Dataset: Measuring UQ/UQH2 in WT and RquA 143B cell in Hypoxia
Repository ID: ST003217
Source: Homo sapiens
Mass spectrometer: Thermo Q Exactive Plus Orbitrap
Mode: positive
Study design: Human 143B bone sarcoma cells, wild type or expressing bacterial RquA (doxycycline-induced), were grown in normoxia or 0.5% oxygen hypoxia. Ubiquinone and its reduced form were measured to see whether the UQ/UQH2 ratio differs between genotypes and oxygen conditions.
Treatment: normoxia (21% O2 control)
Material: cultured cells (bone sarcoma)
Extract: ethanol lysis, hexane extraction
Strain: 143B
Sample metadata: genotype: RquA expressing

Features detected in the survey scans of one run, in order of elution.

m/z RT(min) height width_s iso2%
781.052 0.02 6.5e4 4 -
630.621 0.02 4.9e4 1 -
861.494 0.02 1.1e5 1 -
843.663 0.02 8.7e4 1 -
794.060 0.02 4.8e4 4 -
778.552 0.03 1.2e5 1 -
717.525 0.03 2.0e5 2 -
760.214 0.03 1.4e5 12 -
786.298 0.03 1.1e5 1 -
807.598 0.03 9.1e4 2 -
863.652 0.03 6.4e4 2 -
796.068 0.03 5.5e4 3 -
870.535 0.03 4.0e4 1 -
789.047 0.03 7.0e4 1 -
734.842 0.03 6.8e4 2 -
854.568 0.03 5.2e4 1 -
850.665 0.03 9.8e4 2 -
738.537 0.03 5.9e4 1 -
902.541 0.03 4.8e4 1 -
867.668 0.04 4.2e4 1 -
807.584 0.04 8.6e4 2 -
647.458 0.04 1.8e5 1 -
869.681 0.04 4.5e4 1 -
801.675 0.05 1.4e5 1 -
783.056 0.05 4.7e4 1 -
854.573 0.05 4.9e4 1 -
652.537 0.06 4.3e4 2 -
817.695 0.06 1.7e5 3 -
850.533 0.06 7.5e4 3 -
828.668 0.06 6.5e4 9 -
760.050 0.06 5.6e4 1 -
876.549 0.07 8.0e4 5 -
888.526 0.07 4.2e4 2 -
690.519 0.07 1.5e5 1 -
866.676 0.07 9.8e4 1 -
775.034 0.07 6.4e4 5 -
901.515 0.07 5.1e4 4 -
684.204 0.07 4.0e4 5 -
791.622 0.07 1.1e5 4 -
849.651 0.07 6.8e4 6 -
853.677 0.07 4.5e4 2 -
785.080 0.07 4.4e4 1 -
789.028 0.07 4.3e4 1 -
734.790 0.07 4.2e4 1 -
738.549 0.07 6.4e4 2 -
717.525 0.08 1.9e5 6 -
865.652 0.08 1.0e5 10 -
863.646 0.08 6.6e4 1 -
783.056 0.08 4.7e4 3 -
817.710 0.08 1.9e5 2 -
886.518 0.08 7.5e4 1 -
708.551 0.08 9.4e4 5 -
841.697 0.08 7.5e4 3 -
615.627 0.09 9.2e4 2 -
761.123 0.09 5.7e4 8 -
881.590 0.09 4.6e4 1 -
786.296 0.11 9.6e4 2 -
729.537 0.11 4.4e4 2 -
690.523 0.12 1.2e5 2 -
765.605 0.12 4.4e4 2 -
843.687 0.12 7.0e4 1 -
841.722 0.12 6.5e4 1 -
681.508 0.12 4.5e4 1 -
794.054 0.12 4.3e4 2 -
870.547 0.12 4.2e4 2 -
791.623 0.13 1.1e5 2 -
817.708 0.13 1.7e5 2 -
665.456 0.13 4.0e4 3 -
647.457 0.13 1.8e5 1 -
630.621 0.13 1.0e5 1 -
862.506 0.13 5.2e4 1 -
632.635 0.14 1.6e5 1 -
807.583 0.14 8.7e4 5 -
902.556 0.14 4.9e4 3 -
796.065 0.14 4.5e4 4 -
827.677 0.14 6.8e4 5 -
690.532 0.14 1.3e5 11 -
863.648 0.14 5.7e4 1 -
866.671 0.15 8.0e4 2 -
765.604 0.15 4.9e4 1 -
850.687 0.15 1.1e5 1 -
741.543 0.15 7.5e4 5 -
849.650 0.15 6.0e4 8 -
789.047 0.15 5.7e4 2 -
681.505 0.15 5.4e4 4 -
890.669 0.15 4.6e4 2 -
817.694 0.15 1.7e5 1 -
729.532 0.15 5.1e4 2 -
762.037 0.15 4.3e4 6 -
791.623 0.15 1.2e5 4 -
861.496 0.15 9.4e4 4 -
727.538 0.16 1.4e5 18 -
841.697 0.16 6.4e4 4 -
876.549 0.16 6.0e4 10 -
760.051 0.16 5.9e4 1 -
785.072 0.16 4.5e4 1 -
723.601 0.16 4.1e4 8 -
850.526 0.16 4.1e4 1 -
862.493 0.16 4.0e4 3 -
843.667 0.16 8.4e4 1 -
